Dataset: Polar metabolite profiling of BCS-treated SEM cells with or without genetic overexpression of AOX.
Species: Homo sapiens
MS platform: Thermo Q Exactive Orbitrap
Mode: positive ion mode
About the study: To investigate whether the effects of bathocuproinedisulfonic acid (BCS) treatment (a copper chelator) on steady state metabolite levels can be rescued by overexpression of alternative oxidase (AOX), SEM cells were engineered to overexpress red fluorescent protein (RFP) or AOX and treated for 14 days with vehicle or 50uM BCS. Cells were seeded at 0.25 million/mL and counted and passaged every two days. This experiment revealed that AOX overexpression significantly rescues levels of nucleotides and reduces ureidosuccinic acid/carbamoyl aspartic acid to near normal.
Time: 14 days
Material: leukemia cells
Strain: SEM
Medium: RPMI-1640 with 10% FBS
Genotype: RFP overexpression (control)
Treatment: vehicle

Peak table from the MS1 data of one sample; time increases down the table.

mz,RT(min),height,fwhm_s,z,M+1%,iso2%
391.051,8.32,4.9e5,13,-,-,-
442.057,8.32,4.4e5,10,-,-,-
111.007,8.32,4.3e5,10,-,-,-
147.028,8.32,3.9e5,7,-,-,-
707.069,8.32,3.8e5,12,-,-,-
84.044,8.32,3.5e5,18,-,-,-
247.042,8.32,3.4e5,15,-,-,-
293.097,8.32,3.3e5,15,-,-,-
157.013,8.32,3.2e5,9,-,-,-
307.065,8.32,3.2e5,12,1,25,-
189.039,8.32,3.1e5,12,-,-,-
235.092,8.32,2.7e5,12,-,-,-
168.011,8.32,2.0e5,10,-,-,-
276.070,8.32,2.0e5,22,-,-,-
164.055,8.32,1.8e5,16,-,-,-
193.047,8.32,1.7e5,12,-,-,-
167.033,8.32,1.6e5,22,-,-,-
383.091,8.32,1.5e5,12,-,-,-
662.056,8.32,1.3e5,12,-,-,-
138.055,8.32,1.2e5,18,-,-,-
79.450,8.32,1.2e5,12,-,-,-
186.039,8.32,1.2e5,13,-,-,-
607.057,8.32,1.2e5,10,-,-,-
189.050,8.32,1.2e5,15,-,-,-
79.007,8.32,1.1e5,12,-,-,-
384.148,8.32,1.1e5,7,-,-,-
185.044,8.32,1.1e5,15,-,-,-
552.058,8.32,1.0e5,13,-,-,-
329.046,8.32,1.0e5,6,-,-,-
289.054,8.32,9.7e4,10,-,-,-
558.015,8.32,9.5e4,9,-,-,-
315.079,8.32,9.5e4,9,-,-,-
178.071,8.32,9.4e4,18,-,-,-
180.050,8.32,9.2e4,6,-,-,-
139.075,8.32,8.4e4,22,-,-,-
119.034,8.32,8.1e4,10,-,-,-
169.086,8.32,7.9e4,126,-,-,-
100.039,8.32,7.4e4,22,-,-,-
132.029,8.32,7.4e4,7,-,-,-
255.074,8.32,7.0e4,15,-,-,-
258.060,8.32,6.9e4,19,-,-,-
832.108,8.32,6.6e4,10,-,-,-
244.117,8.32,5.8e4,13,-,-,-
171.101,8.32,5.8e4,66,-,-,-
128.034,8.34,4.9e5,9,-,-,-
248.016,8.34,4.9e5,13,-,-,-
146.165,8.34,4.8e5,45,-,-,-
283.049,8.34,4.7e5,13,-,-,-
287.043,8.34,4.6e5,13,-,-,-
176.055,8.34,4.1e5,10,-,-,-
241.059,8.34,3.7e5,19,-,-,-
236.013,8.34,3.7e5,17,-,-,-
233.026,8.34,3.5e5,9,-,-,-
129.018,8.34,3.4e5,9,-,-,-
181.037,8.34,3.3e5,15,-,-,-
215.066,8.34,3.0e5,9,-,-,-
230.005,8.34,2.8e5,18,-,-,-
158.044,8.34,2.7e5,9,-,-,-
395.044,8.34,2.6e5,12,-,-,-
721.049,8.34,2.4e5,13,-,-,-
140.034,8.34,1.9e5,9,-,-,-
344.039,8.34,1.9e5,15,-,-,-
289.040,8.34,1.7e5,10,-,-,-
495.061,8.34,1.6e5,12,-,-,-
261.060,8.34,1.3e5,10,-,-,-
89.107,8.34,1.3e5,26,-,-,-
322.075,8.34,1.3e5,19,-,-,-
452.043,8.34,1.3e5,9,-,-,-
658.062,8.34,1.3e5,15,-,-,-
359.011,8.34,1.2e5,9,-,-,-
397.042,8.34,1.1e5,12,-,-,-
414.043,8.34,1.1e5,8,-,-,-
134.018,8.34,1.1e5,19,-,-,-
118.050,8.34,1.1e5,16,-,-,-
203.052,8.34,9.7e4,6,-,-,-
505.047,8.34,9.6e4,10,-,-,-
327.077,8.34,9.6e4,30,-,-,-
305.058,8.34,9.6e4,15,-,-,-
175.071,8.34,9.2e4,8,-,-,-
142.050,8.34,8.4e4,13,-,-,-
550.062,8.34,8.2e4,10,-,-,-
238.091,8.34,7.8e4,9,-,-,-
251.987,8.34,7.7e4,16,-,-,-
449.037,8.34,7.7e4,6,-,-,-
409.087,8.34,7.6e4,12,-,-,-
401.101,8.34,7.6e4,7,-,-,-
303.067,8.34,7.3e4,8,-,-,-
88.063,8.34,7.2e4,10,-,-,-
264.079,8.34,7.2e4,10,-,-,-
78.785,8.34,7.0e4,7,-,-,-
163.071,8.34,7.0e4,15,-,-,-
216.086,8.34,6.7e4,20,-,-,-
723.045,8.34,6.1e4,9,-,-,-
72.044,8.34,6.0e4,12,-,-,-
187.096,8.34,5.9e4,33,-,-,-
199.096,8.34,5.8e4,14,-,-,-
270.147,8.37,2.2e5,24,-,-,-
294.081,8.37,2.1e5,18,-,-,-
301.076,8.37,1.7e5,15,-,-,-
182.027,8.37,1.5e5,62,-,-,-
